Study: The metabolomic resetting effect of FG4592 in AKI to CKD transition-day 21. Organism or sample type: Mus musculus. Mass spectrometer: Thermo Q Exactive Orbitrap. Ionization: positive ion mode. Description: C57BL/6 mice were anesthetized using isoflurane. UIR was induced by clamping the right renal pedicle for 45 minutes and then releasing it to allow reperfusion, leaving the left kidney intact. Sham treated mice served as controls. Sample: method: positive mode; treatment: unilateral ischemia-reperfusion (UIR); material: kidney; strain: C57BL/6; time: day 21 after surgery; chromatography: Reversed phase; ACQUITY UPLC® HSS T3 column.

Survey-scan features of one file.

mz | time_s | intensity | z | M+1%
111.1 | 743 | 5.4e5 | - | -
141.1 | 743 | 5.3e5 | - | -
557.3 | 743 | 4.4e5 | 1 | 40
187.0 | 743 | 4.3e5 | - | -
109.0 | 743 | 4.2e5 | - | -
623.3 | 743 | 3.6e5 | - | -
122.1 | 743 | 2.3e5 | - | -
281.2 | 743 | 2.2e5 | - | -
466.3 | 743 | 2.0e5 | - | -
122.1 | 743 | 2.0e5 | - | -
194.1 | 743 | 1.8e5 | - | -
155.0 | 745 | 3.2e6 | - | -
332.3 | 745 | 1.7e6 | 1 | 21
181.0 | 745 | 1.7e6 | - | -
524.4 | 745 | 1.3e6 | 1 | 29
339.2 | 745 | 1.1e6 | - | -
114.1 | 745 | 1.1e6 | - | -
132.0 | 745 | 4.6e5 | - | -
143.0 | 745 | 3.9e5 | - | -
237.2 | 745 | 3.3e5 | - | -
194.1 | 745 | 3.3e5 | - | -
154.0 | 745 | 3.2e5 | - | -
224.1 | 745 | 2.8e5 | - | -
174.1 | 745 | 2.7e5 | - | -
337.2 | 745 | 2.6e5 | - | -
344.3 | 745 | 2.1e5 | - | -
141.0 | 745 | 1.9e5 | - | -
99.1 | 745 | 1.9e5 | - | -
219.2 | 746 | 1.7e6 | - | -
166.1 | 746 | 1.5e6 | 1 | 13
120.1 | 746 | 9.4e5 | - | -
526.3 | 746 | 8.6e5 | 1 | 32
186.1 | 746 | 7.7e5 | - | -
199.2 | 746 | 6.6e5 | - | -
151.1 | 746 | 5.7e5 | - | -
111.5 | 746 | 5.7e5 | - | -
254.2 | 746 | 4.6e5 | - | -
538.4 | 746 | 3.9e5 | - | -
128.1 | 746 | 3.2e5 | - | -
317.3 | 746 | 3.2e5 | - | -
119.1 | 746 | 2.9e5 | - | -
125.1 | 746 | 2.1e5 | - | -
165.1 | 746 | 2.0e5 | - | -
152.1 | 746 | 1.9e5 | - | -
579.3 | 746 | 1.8e5 | - | -
113.0 | 747 | 1.7e6 | - | -
391.3 | 747 | 9.1e5 | 1 | 36
300.3 | 747 | 8.4e5 | - | -
339.3 | 747 | 7.7e5 | - | -
140.1 | 747 | 6.7e5 | - | -
107.1 | 747 | 5.1e5 | - | -
187.0 | 747 | 4.5e5 | - | -
185.1 | 747 | 2.4e5 | - | -
133.1 | 747 | 1.8e5 | - | -
205.1 | 749 | 2.0e6 | - | -
467.3 | 749 | 1.9e6 | - | -
302.3 | 749 | 1.2e6 | - | -
183.0 | 749 | 6.1e5 | - | -
236.2 | 749 | 4.9e5 | - | -
150.1 | 749 | 4.9e5 | - | -
228.2 | 749 | 4.7e5 | - | -
132.1 | 750 | 2.7e6 | 1 | 9
697.3 | 750 | 2.0e6 | 1 | 46
485.3 | 750 | 1.9e6 | - | -
159.0 | 750 | 1.6e6 | 1 | 20
166.1 | 750 | 1.4e6 | - | -
137.0 | 750 | 1.3e6 | - | -
123.1 | 750 | 8.0e5 | - | -
807.4 | 750 | 6.2e5 | - | -
480.3 | 750 | 4.3e5 | - | -
539.3 | 750 | 3.9e5 | 1 | 44
343.3 | 750 | 3.4e5 | - | -
109.5 | 750 | 3.3e5 | - | -
574.3 | 750 | 2.1e5 | - | -
744.5 | 750 | 2.0e5 | - | -
295.2 | 752 | 3.4e6 | - | -
155.0 | 752 | 3.3e6 | - | -
313.2 | 752 | 3.0e6 | - | -
171.1 | 752 | 2.1e6 | - | -
113.0 | 752 | 1.7e6 | - | -
142.0 | 752 | 1.5e6 | - | -
114.1 | 752 | 1.1e6 | - | -
583.3 | 752 | 1.1e6 | - | -
111.5 | 752 | 1.0e6 | - | -
400.3 | 752 | 9.7e5 | - | -
339.2 | 752 | 9.1e5 | - | -
546.4 | 752 | 8.4e5 | 1 | 40
570.3 | 752 | 8.0e5 | 1 | 32
128.1 | 752 | 7.5e5 | - | -
90.5 | 752 | 6.8e5 | - | -
150.1 | 752 | 6.4e5 | - | -
146.1 | 752 | 4.9e5 | - | -
110.5 | 752 | 4.9e5 | - | -
89.5 | 752 | 4.8e5 | - | -
141.1 | 752 | 4.7e5 | - | -
258.2 | 752 | 3.9e5 | - | -
174.1 | 752 | 3.7e5 | - | -
299.1 | 752 | 3.6e5 | - | -
128.1 | 752 | 3.4e5 | - | -
335.2 | 752 | 3.3e5 | - | -
235.1 | 752 | 3.1e5 | - | -
211.2 | 752 | 3.1e5 | - | -
119.1 | 752 | 2.6e5 | - | -
377.3 | 752 | 2.3e5 | - | -
152.1 | 752 | 1.9e5 | - | -
200.1 | 752 | 1.7e5 | - | -
205.1 | 754 | 2.2e6 | - | -
137.0 | 754 | 1.9e6 | - | -
135.1 | 754 | 1.4e6 | - | -
200.1 | 754 | 7.0e5 | - | -
153.0 | 754 | 4.8e5 | - | -
738.5 | 754 | 4.7e5 | - | -
283.1 | 754 | 4.5e5 | - | -
301.2 | 754 | 3.6e5 | - | -
117.1 | 754 | 2.1e5 | - | -
214.0 | 754 | 1.7e5 | - | -
193.2 | 755 | 1.2e6 | - | -
158.2 | 755 | 1.2e6 | - | -
601.3 | 755 | 1.1e6 | 1 | 36
338.3 | 755 | 6.5e5 | - | -
141.1 | 755 | 4.5e5 | - | -
146.1 | 755 | 3.9e5 | - | -
92.6 | 755 | 3.6e5 | - | -
282.3 | 755 | 3.0e5 | - | -
260.2 | 755 | 3.0e5 | - | -
266.2 | 755 | 2.3e5 | - | -
184.1 | 755 | 2.3e5 | - | -
583.5 | 757 | 3.1e6 | 1 | 37
310.3 | 757 | 1.3e6 | 1 | 22
258.3 | 757 | 1.2e6 | - | -
211.2 | 757 | 1.2e6 | 1 | 20
582.6 | 757 | 8.2e5 | - | -
387.3 | 757 | 6.1e5 | 1 | 42
130.1 | 757 | 5.9e5 | - | -
291.3 | 757 | 5.7e5 | - | -
183.0 | 757 | 5.4e5 | - | -
107.1 | 757 | 5.1e5 | - | -
109.1 | 757 | 2.1e5 | - | -
110.1 | 757 | 2.0e5 | - | -
339.2 | 758 | 2.7e6 | - | -
546.3 | 758 | 1.7e6 | 1 | 27
354.3 | 758 | 1.1e6 | 1 | 20
175.1 | 758 | 9.4e5 | - | -
391.3 | 758 | 8.7e5 | - | -
136.1 | 758 | 8.4e5 | - | -
242.3 | 758 | 4.6e5 | - | -
132.0 | 758 | 4.4e5 | - | -
244.2 | 758 | 3.4e5 | - | -
427.3 | 758 | 2.5e5 | - | -
386.3 | 758 | 2.0e5 | - | -
171.1 | 760 | 1.9e6 | - | -
192.1 | 760 | 1.3e6 | - | -
273.3 | 760 | 5.7e5 | - | -
111.1 | 760 | 5.0e5 | - | -
129.1 | 760 | 4.9e5 | - | -
223.1 | 760 | 4.6e5 | - | -
140.1 | 760 | 4.3e5 | - | -
782.5 | 760 | 3.1e5 | 1 | 57
167.1 | 760 | 2.2e5 | - | -
134.1 | 760 | 2.1e5 | - | -
102.1 | 761 | 2.3e6 | - | -
142.0 | 761 | 1.5e6 | 1 | 9
159.0 | 761 | 1.5e6 | 1 | 16
228.3 | 761 | 1.1e6 | - | -
376.3 | 761 | 6.7e5 | - | -
758.6 | 761 | 6.1e5 | - | -
187.1 | 761 | 4.1e5 | - | -
405.3 | 761 | 2.7e5 | - | -
280.3 | 763 | 3.5e6 | - | -
423.3 | 763 | 2.0e6 | - | -
827.4 | 763 | 1.4e6 | - | -
681.3 | 763 | 1.4e6 | - | -
302.3 | 763 | 1.0e6 | - | -
469.3 | 763 | 1.0e6 | - | -
295.2 | 763 | 1.0e6 | - | -
90.5 | 763 | 7.3e5 | - | -
279.1 | 763 | 6.9e5 | - | -
522.3 | 763 | 4.5e5 | - | -
195.1 | 763 | 3.6e5 | - | -
194.1 | 763 | 3.5e5 | - | -
224.1 | 763 | 3.4e5 | - | -
771.5 | 763 | 3.0e5 | 1 | 53
139.0 | 763 | 2.0e5 | - | -
191.1 | 763 | 1.9e5 | - | -
258.3 | 764 | 2.4e6 | - | -
278.2 | 764 | 2.1e6 | - | -
268.3 | 764 | 1.8e6 | 1 | 16
296.2 | 764 | 1.6e6 | - | -
300.2 | 764 | 7.2e5 | - | -
181.1 | 764 | 7.0e5 | - | -
152.1 | 764 | 2.0e5 | - | -
297.2 | 766 | 2.1e6 | - | -
144.1 | 766 | 1.2e6 | - | -
272.3 | 766 | 1.1e6 | - | -
583.3 | 766 | 1.0e6 | 1 | 36
760.4 | 766 | 9.5e5 | - | -
196.0 | 766 | 7.9e5 | - | -
140.1 | 766 | 6.3e5 | - | -
527.3 | 766 | 5.9e5 | - | -
187.1 | 766 | 3.0e5 | - | -
